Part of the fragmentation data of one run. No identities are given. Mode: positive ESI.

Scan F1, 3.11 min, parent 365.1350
s [> 20 %]: [149.0528 157.1155 163.0588 177.1220 186.1512 189.1176 190.1158 207.1348 246.1838 267.0499 277.1794 284.1463 291.1513 347.1012 348.2110 349.1878 363.1448 363.2129]

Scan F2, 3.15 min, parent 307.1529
s [> 20 %]: [307.1503]
m [5–20 %]: [289.1047]
w [≤ 5 %]: [107.0686 113.0540 137.0191 177.0946 184.1101 205.1192 229.0196 239.1283 258.1279 265.1766 289.1749 291.1400 305.1351 305.2166]

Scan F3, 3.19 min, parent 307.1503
s [> 20 %]: [307.1501]
m [5–20 %]: [93.0703 99.0436 139.0457 143.1067 157.0941 158.1053 160.9977 161.1362 162.0803 169.0652 189.1402 203.0932 232.1759 233.0394 249.0733 287.1122 291.1319]

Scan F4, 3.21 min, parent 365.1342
s [> 20 %]: [365.1315]
m [5–20 %]: [167.0627 182.0556 188.0838 227.0521 231.0739 292.1969 299.1523 348.2165 349.1695 363.1805]
w [≤ 5 %]: [125.0911 165.0547 166.0499 170.0903 193.1255 309.1540 363.2322]

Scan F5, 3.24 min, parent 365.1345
s [> 20 %]: [365.1329]
m [5–20 %]: [138.0631 139.1106 289.2013 331.1526 349.1859 363.1563 363.2115]
w [≤ 5 %]: [207.1407 211.1218 249.0329 249.1504 269.0636 280.1799 294.1442 297.1633 328.1920 348.2257]

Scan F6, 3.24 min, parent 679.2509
s [> 20 %]: [337.1017 365.1361 366.1429]
m [5–20 %]: [113.0668 195.1120 335.1084 337.0598 338.0829 338.1127 343.0058 362.2143 365.1859 367.1367 367.2081 367.2380 639.9913]
w [≤ 5 %]: [111.0612 243.1651]

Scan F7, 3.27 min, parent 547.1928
s [> 20 %]: [181.0495 337.1060 338.1086]
m [5–20 %]: [182.0484 185.0526 185.0808 199.0555 211.0909 233.0428 233.0786 325.0961 335.1924 336.1947 337.1643 338.0506 339.0959 343.1145 365.1492]

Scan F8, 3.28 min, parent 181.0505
s [> 20 %]: [156.1368 162.0758 162.0920 181.0495]
m [5–20 %]: [95.0466 97.0469 121.0900 138.0340 142.0298 156.0954 165.1565]

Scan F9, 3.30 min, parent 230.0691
s [> 20 %]: [105.0351 149.0555 150.0527 150.0663 160.9932 163.0280 197.0071 212.0926 215.0217]
m [5–20 %]: [106.0363 145.0122 181.0439 196.9789 202.0235 207.0468 215.9914 216.0163 225.0610]

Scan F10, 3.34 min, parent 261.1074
s [> 20 %]: [227.1251 228.1372 261.1055]
m [5–20 %]: [98.1084 144.9983 169.1181 181.1221 184.0752 187.1272 203.1468 207.1435 209.1013 217.1537 226.1600 227.0991 242.0685 243.1562 245.1562]

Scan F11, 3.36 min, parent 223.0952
s [> 20 %]: [121.1056 166.1185 183.1021 200.9787 204.0964 205.1184]

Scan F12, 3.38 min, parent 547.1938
s [> 20 %]: [337.1016]
m [5–20 %]: [233.0831 267.0380 338.0998]
w [≤ 5 %]: [234.0753 235.0871 335.1577 335.1892 337.1703 339.0439 339.1331]

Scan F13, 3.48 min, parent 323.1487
s [> 20 %]: [93.0698 107.0510 125.0689 141.1037 144.0996 183.1462 183.9006 186.1107 190.0904 215.1350 242.1150 248.2433 263.0786 274.1645 303.1843 304.1512 305.1230 321.1702]

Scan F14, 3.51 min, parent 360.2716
s [> 20 %]: [163.0744 223.0560 360.2770]
m [5–20 %]: [89.0667 100.1102 143.0763 149.0467 159.1222 178.0968 199.1563 218.1616 219.1078 220.1281 313.1815 316.1603 323.1517 323.2124 344.2164]

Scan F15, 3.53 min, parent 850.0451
s [> 20 %]: [807.9952 850.0541]
m [5–20 %]: [93.0718 149.1028 165.0832 167.1046 173.1000 193.1265 253.1498 257.1545 296.1242 340.9376 543.9412 655.9760 675.9661 676.9800 807.8246 809.0024]

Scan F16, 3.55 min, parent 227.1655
s [> 20 %]: [95.0568 99.0144 99.0499 109.0661 113.0496 127.0717 149.0669 150.0498 191.1449 193.1191 195.0755 197.9362 209.1436 209.1887 210.1671 211.0990]
m [5–20 %]: [169.0838 223.0827]

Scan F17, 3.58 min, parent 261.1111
s [> 20 %]: [196.9881 219.1103 244.1959 261.1145]
m [5–20 %]: [127.1115 161.1384 163.1062 166.0783 167.1490 173.1246 185.1154 195.0639 205.1378 225.1591 243.1650 255.1307 259.2240]
w [≤ 5 %]: [241.8039]

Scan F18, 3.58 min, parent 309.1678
s [> 20 %]: [122.0268 155.0773 164.1510 169.1246 173.1347 192.1440 205.1113 227.1478 239.1665 272.1503 273.1719 279.2331 287.1556 291.1464 292.2342 293.1805 307.1466 309.1673]

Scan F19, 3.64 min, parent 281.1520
s [> 20 %]: [166.1511 182.0752 188.1123 207.1530 223.2154 235.2293 252.9960 263.2032 281.1499]
m [5–20 %]: [105.0354 155.0874 165.1299 191.0256 197.0497 197.0956 221.1092 223.1953 279.2113]

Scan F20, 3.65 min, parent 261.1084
s [> 20 %]: [261.1055]
m [5–20 %]: [136.0782 189.0948 203.0982 233.0426 237.9915 242.1444 245.0934 259.1476]

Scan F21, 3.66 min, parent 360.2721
s [> 20 %]: [163.0664 246.1700 360.2713]
m [5–20 %]: [153.0853 174.1455 237.1648 342.2584]
w [≤ 5 %]: [105.0384 107.0797 118.0881 130.1262 139.0514 165.0824 167.0750 188.1349 228.1634 331.2175 334.7983]

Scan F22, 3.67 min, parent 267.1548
s [> 20 %]: [267.1552]
m [5–20 %]: [95.0814 127.0702 135.0763 144.0752 161.0635 164.1047 178.0603 189.1127 207.1436 208.1799 222.0775 225.0696 233.1249 245.0475 248.1628 249.1806 265.1402]

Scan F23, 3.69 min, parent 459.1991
s [> 20 %]: [167.1135 177.1060 233.0333 233.0782 249.1100]
m [5–20 %]: [149.0975 156.0507 188.1040 199.0774 207.1512 234.0670 250.0162 250.1330 284.0974 287.1507 291.1031 325.1935 399.2162]

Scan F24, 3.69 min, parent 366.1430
s [> 20 %]: [92.0705 105.0306 117.0919 123.1144 171.1145 193.1235 201.0896 209.0854 211.1387 217.0925 225.1135 233.1441 249.1453 308.1403 331.2340 347.1840 364.1439 364.2177]

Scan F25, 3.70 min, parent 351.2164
s [> 20 %]: [179.1391 181.0561 197.0797 205.1189 210.1630 211.1313 212.1407 222.0602 235.0669 247.1356 251.0827 253.1629 284.9670 289.0926 321.1689 335.1570 335.2226 349.1786]

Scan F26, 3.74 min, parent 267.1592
s [> 20 %]: [125.0759 125.0938 149.0965 151.0770 183.0256 185.1542 188.0074 203.0999 209.1570 213.1254 231.2037 232.1455 248.1476 249.1379 249.1952 250.1283 265.0195]

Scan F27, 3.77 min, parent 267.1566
s [> 20 %]: [91.0568 109.0663 165.0963 183.1057 209.1358 251.1631 267.1554]
m [5–20 %]: [99.0461 111.0330 173.1235 191.1119 193.0420 193.1214 211.1203 248.1588 249.1514 251.2189 265.1412]

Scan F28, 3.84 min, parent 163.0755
s [> 20 %]: [105.0353 163.0767]

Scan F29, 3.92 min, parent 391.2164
s [> 20 %]: [231.1122 231.1297 245.1409 355.2176 373.2214]
m [5–20 %]: [98.9538 111.0870 121.0701 161.1027 182.1259 213.0991 214.1412 233.0810 249.0847 356.2029 374.2182 375.1980 389.1483]

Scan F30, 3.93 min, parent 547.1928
s [> 20 %]: [337.1027 338.1052]
m [5–20 %]: [233.0778 339.1161]
w [≤ 5 %]: [139.0601 169.1271 183.0945 209.0947 234.0679 251.1145 267.1638 297.1712 335.1356 374.2427 394.2119 453.1962 489.1961 545.3119]

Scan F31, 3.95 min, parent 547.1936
s [> 20 %]: [261.1022 261.1202 337.0580 337.1019]
m [5–20 %]: [124.1099 127.0748 177.1109 189.0423 233.0734 235.1619 307.0521 307.1463 324.3885 473.2560 479.2241 544.3099 545.2347 545.3442]

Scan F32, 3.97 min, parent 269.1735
s [> 20 %]: [91.0286 117.0658 121.1021 139.0795 139.1131 149.0919 163.0192 165.1301 167.0580 175.1123 189.1215 195.1134 203.0281 223.1700 235.0709 235.1529 267.1573 267.2493]

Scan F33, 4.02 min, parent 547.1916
s [> 20 %]: [337.1009]
m [5–20 %]: [97.0614 141.0596 177.0925 186.1113 233.0816 235.0091 261.1350 277.1139 305.1700 306.1254 307.1557 309.0993 315.0612 325.2229 339.1173 341.0844 511.3376]

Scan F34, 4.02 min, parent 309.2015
s [> 20 %]: [115.0097 127.0403 139.1101 165.1216 189.1105 203.1226 227.1587 257.1861 291.1151 291.1719 307.1864 307.2241 309.1987]
m [5–20 %]: [119.0867 163.1062 177.0877 275.2009 290.2098]

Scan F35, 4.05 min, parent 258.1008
s [> 20 %]: [103.0409 105.0257 106.0288 115.0043 160.9868 163.0727 164.0722 165.0777 178.9868 179.0030 196.9739 197.0171 209.0649 215.0266 239.1308 240.1339 258.1003]
m [5–20 %]: [167.0010]

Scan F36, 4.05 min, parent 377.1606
s [> 20 %]: [105.0344 160.9874 258.0995 313.0930]
m [5–20 %]: [162.0614 173.0447 178.9885 197.0144 209.0732 249.0984 258.0500 260.0892 267.1100 277.0610 279.1046 295.0799 314.0989 375.2382]

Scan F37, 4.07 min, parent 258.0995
s [> 20 %]: [105.0334 163.0756 164.0782 215.0192 216.0247 240.1325 258.0999]
m [5–20 %]: [160.9954 164.0488 165.0798 185.0859 187.1697 197.0130 203.1089 221.0888 238.0898 239.1626 240.1095]

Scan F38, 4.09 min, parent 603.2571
s [> 20 %]: [261.1063 365.1322 366.1385]
m [5–20 %]: [262.1042 367.1192]
w [≤ 5 %]: [81.0295 165.0927 193.1622 249.1105 278.1795 289.1634 325.1153 366.0278 368.2049 410.0856 599.9623 601.2319 601.2701]

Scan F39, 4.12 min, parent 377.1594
s [> 20 %]: [258.1012 295.0827]
m [5–20 %]: [105.0353 160.9872 178.9977 191.0626 197.0114 197.0788 215.0221 259.1050 277.0735 313.0682 313.0945 319.0467]
w [≤ 5 %]: [145.0657 173.0448 296.0635]

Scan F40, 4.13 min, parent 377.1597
s [> 20 %]: [160.9919 215.0199 258.1020 277.0685 295.0809 313.0633 313.0964]
m [5–20 %]: [105.0348 149.0587 178.9834 189.0399 195.1083 197.0127 197.0878 248.0953 289.1249 319.0553 375.1713]

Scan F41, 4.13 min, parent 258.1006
s [> 20 %]: [105.0342 160.9932 163.0762 164.0555 164.0786 197.0133 215.0216 240.1289 240.1730 240.1993 258.0979]
m [5–20 %]: [85.0691 112.9952 117.0795 117.0962 175.0881 178.9987 239.1178]

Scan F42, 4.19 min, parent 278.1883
s [> 20 %]: [233.1285 278.1863]
m [5–20 %]: [91.0570 93.0639 131.0729 135.1163 161.1369 167.0714 183.1190 191.0851 193.0774 201.1624 205.0902 205.1071 218.1131 236.1608 242.1495 249.1926]

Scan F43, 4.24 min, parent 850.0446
s [> 20 %]: [175.1041 675.9835 807.9139 808.0041 809.0011 850.0493]
m [5–20 %]: [181.1042 193.1261 195.0959 245.9304 299.1699 359.9373 411.9622 523.9517 583.9673 807.8455 808.9357 809.9694]

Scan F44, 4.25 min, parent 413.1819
s [> 20 %]: [105.0314 149.0595 175.1204 203.0940 305.2247 307.1140 308.1140]
m [5–20 %]: [97.0934 127.0666 150.0327 171.1139 211.0905 213.0715 247.1227 251.2084 395.2169 411.2385 411.3236]

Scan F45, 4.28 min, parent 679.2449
s [> 20 %]: [337.1035 365.1294 366.1189 471.1883]
m [5–20 %]: [95.0850 181.1314 184.0812 203.1540 227.1186 247.1012 313.1520 338.0971 339.1613 349.1906 365.0807 367.1442 429.1162 505.2799]

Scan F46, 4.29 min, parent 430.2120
s [> 20 %]: [189.1118 227.1246 245.1384 397.2194 415.2287]
m [5–20 %]: [107.0800 125.0988 171.0963 195.1390 235.1270 243.1152 245.0649 259.1656 295.1546 359.2170 364.2915 414.3104 428.2599]

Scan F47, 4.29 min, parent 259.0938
s [> 20 %]: [259.0927]
w [≤ 5 %]: [121.0571 137.0566 139.1141 148.8727 154.9616 183.1650 199.1448 200.0642 207.1406 215.0307 218.1733 219.9059 223.1689 229.0564 242.1536 257.2536 257.2655]

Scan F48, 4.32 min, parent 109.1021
s [> 20 %]: [109.0960]
m [5–20 %]: [109.5410]
w [≤ 5 %]: [109.3624]

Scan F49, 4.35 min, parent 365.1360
s [> 20 %]: [365.1371]
m [5–20 %]: [96.0519 141.0949 272.2079 363.1980 363.2553 363.2923]
w [≤ 5 %]: [119.0798 128.0527 141.0220 174.1280 195.1010 205.1161 312.2252 317.1865 331.1723 363.0995 363.1546]

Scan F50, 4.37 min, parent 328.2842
s [> 20 %]: [156.1742 186.1462 328.2805]
m [5–20 %]: [155.1058 157.1738 166.1302 168.1416 169.1238 169.1559 177.1228 187.1428 189.0243 198.0405 209.1172 231.1768 263.1977 309.2095 310.2270]

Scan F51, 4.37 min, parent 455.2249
s [> 20 %]: [453.1902 453.2995]
m [5–20 %]: [111.0643 157.0471 165.1027 234.1260 261.1769 270.1445 281.1774 283.0765 291.1439 297.1446 360.2211 369.1918 377.1808 397.0736 399.2918 412.1901]

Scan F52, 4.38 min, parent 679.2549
s [> 20 %]: [337.1010 365.1348 366.1308]
m [5–20 %]: [83.0439 95.0866 157.0067 177.0942 183.1048 223.1201 337.0544 338.0565 338.1122 366.0728 366.2068 373.0604 449.1347 541.2228 677.4037]

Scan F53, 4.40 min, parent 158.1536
s [> 20 %]: [106.9927 158.1506]

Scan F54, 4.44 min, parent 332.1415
s [> 20 %]: [149.0545 312.2176 316.1575]
m [5–20 %]: [123.0533 135.1247 150.0631 158.1021 163.1474 206.0437 277.2239 294.1736 295.2286 311.1619 313.1790 313.2482 315.1252 322.2394 330.2558]

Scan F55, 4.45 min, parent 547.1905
s [> 20 %]: [337.1013]
m [5–20 %]: [196.1078 208.1055 233.0780 246.0728 309.1381 337.0401 337.1587 338.0384 338.0707 338.1036 400.1729 544.2713 545.2141]
w [≤ 5 %]: [193.0883 280.1516 317.1360 545.2856]

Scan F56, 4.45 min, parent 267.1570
s [> 20 %]: [94.0693 105.0336 112.0886 131.0869 156.9501 167.0247 167.0738 196.1456 211.1615 222.1861 248.1682 249.1355 249.1547 249.1761 250.2177]

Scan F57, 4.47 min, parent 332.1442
s [> 20 %]: [149.0613 294.2147]
m [5–20 %]: [95.0835 137.0522 150.0658 157.0863 165.0381 173.0977 203.1253 229.1300 259.1286 263.0667 273.0418 285.1327 295.1990 295.2259 315.1390 316.1486]

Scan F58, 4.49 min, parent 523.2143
s [> 20 %]: [523.2133]
m [5–20 %]: [97.0674 125.1020 139.1181 225.1456 239.0553 245.1376 249.0345 283.1313 291.1598 388.2152 403.1584 463.1796 485.3271 520.2740 520.3434 521.2720 521.3260]

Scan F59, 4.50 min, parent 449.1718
s [> 20 %]: [447.2382 447.2723 449.1760]
m [5–20 %]: [107.0753 121.1042 141.0953 167.0965 189.1115 227.1342 228.1067 241.1355 244.2508 245.1247 259.1355 293.1700 333.0987 387.1928 432.2547]

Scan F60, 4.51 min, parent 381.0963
s [> 20 %]: [109.0678 111.0799 173.1011 234.0784 379.1732 379.2385 381.0977]
m [5–20 %]: [191.1063 195.1348 199.1381 217.1349 232.1284 233.0675 279.1695 323.1013 362.2551 365.1802 379.2834]

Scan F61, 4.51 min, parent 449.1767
s [> 20 %]: [449.1757]
m [5–20 %]: [203.1252 233.0804 241.1456 245.1238 246.1456 260.1576 261.1106 333.0952 334.0850 429.2540 447.2536 447.2901]
w [≤ 5 %]: [259.1410 293.1000 311.1983 411.2274 429.1893]

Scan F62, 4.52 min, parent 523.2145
s [> 20 %]: [215.1238 337.1115 489.2814 521.2828 523.2149]
m [5–20 %]: [155.1060 210.1395 211.0773 217.1674 225.1477 256.9475 267.1418 279.8508 294.2099 302.1175 362.1560 424.4936 520.3073]

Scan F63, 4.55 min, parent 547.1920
s [> 20 %]: [233.0796 337.1030]
m [5–20 %]: [209.1014 261.1122 337.0524 338.0425 338.1083 339.0940 383.2054 425.1837 544.2699 545.3024 545.4020]
w [≤ 5 %]: [213.1161 229.0805 284.0930 319.1752 515.2799]

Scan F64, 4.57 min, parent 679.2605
s [> 20 %]: [337.0973 365.1314 366.1350]
m [5–20 %]: [337.0276 338.1113 353.2226 365.0841]
w [≤ 5 %]: [159.1077 166.0736 167.0567 175.0950 291.0839 351.1875 366.0606 367.1015 367.1443 637.0046 641.2936]

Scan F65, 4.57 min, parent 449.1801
s [> 20 %]: [139.0799 171.1002 189.1120 193.0891 227.1228 241.1395 245.1424 411.2350 429.2483 430.2484 431.2370 449.1767]
m [5–20 %]: [95.0524 149.0561 228.1305 288.2034 413.2202 447.2304]

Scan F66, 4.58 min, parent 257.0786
s [> 20 %]: [164.0797 257.0759]
m [5–20 %]: [132.0629 139.1081 163.1073 195.1073 210.1689 211.1430 215.1621 237.1198 239.1276 241.1343]
w [≤ 5 %]: [241.9973]

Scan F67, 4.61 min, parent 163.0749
s [> 20 %]: [105.0360 163.0786]
m [5–20 %]: [122.0943]

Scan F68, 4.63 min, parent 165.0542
s [> 20 %]: [97.0648 106.0289 122.0337 122.0947]

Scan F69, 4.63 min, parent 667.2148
s [> 20 %]: [337.1022 353.0926]
m [5–20 %]: [125.0887 162.0679 165.0724 175.0765 193.1201 219.0848 221.1184 227.1424 261.0570 335.2228 338.1039 354.1038 408.2518 664.3654 665.3838 665.4385]

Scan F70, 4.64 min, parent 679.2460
s [> 20 %]: [337.1076 365.1328]
m [5–20 %]: [105.0674 203.1120 208.1307 277.1920 337.0741 338.1073 353.0865 363.2126 364.2122 365.0049 366.0740 366.1389 367.1369 375.2285 677.3748 677.4146]

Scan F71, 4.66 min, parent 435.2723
s [> 20 %]: [227.1229 433.2420 433.2608 435.2773]
m [5–20 %]: [105.0186 114.0672 187.1043 192.0872 205.0937 214.0846 219.1760 245.1356 249.1453 268.1213 280.1469 319.2203 320.2641 417.2080]

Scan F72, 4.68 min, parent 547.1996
s [> 20 %]: [337.1049 338.1097]
m [5–20 %]: [95.0434 141.0962 153.0910 177.1293 189.1307 233.0781 333.1732 335.2265 336.2354 338.0603 355.1645 390.7344 496.2367 544.3024 545.2637 545.4310]

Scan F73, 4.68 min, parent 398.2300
s [> 20 %]: [167.1133 173.0072 218.1534 226.2018 227.1339 230.1601 257.1863 257.2160 264.1697 305.0913 363.2219 379.2441 382.2317 383.1260 393.1467 396.2304 396.2989 398.2283]

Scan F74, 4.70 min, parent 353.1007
s [> 20 %]: [123.0971 164.0430 165.0857 173.0699 176.1024 191.0623 222.0570 235.0888 252.1296 281.1316 315.1827 316.2361 319.2133 333.2302 335.2374 351.1691 351.2176 351.2964]

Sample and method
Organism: Homo sapiens
MS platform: maXis
This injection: treatment: decomposition of donor body outdoors; extract: 80% methanol; method: reverse phase C18, positive ESI, maXis II; material: skin swab; clinical group: deceased
Title: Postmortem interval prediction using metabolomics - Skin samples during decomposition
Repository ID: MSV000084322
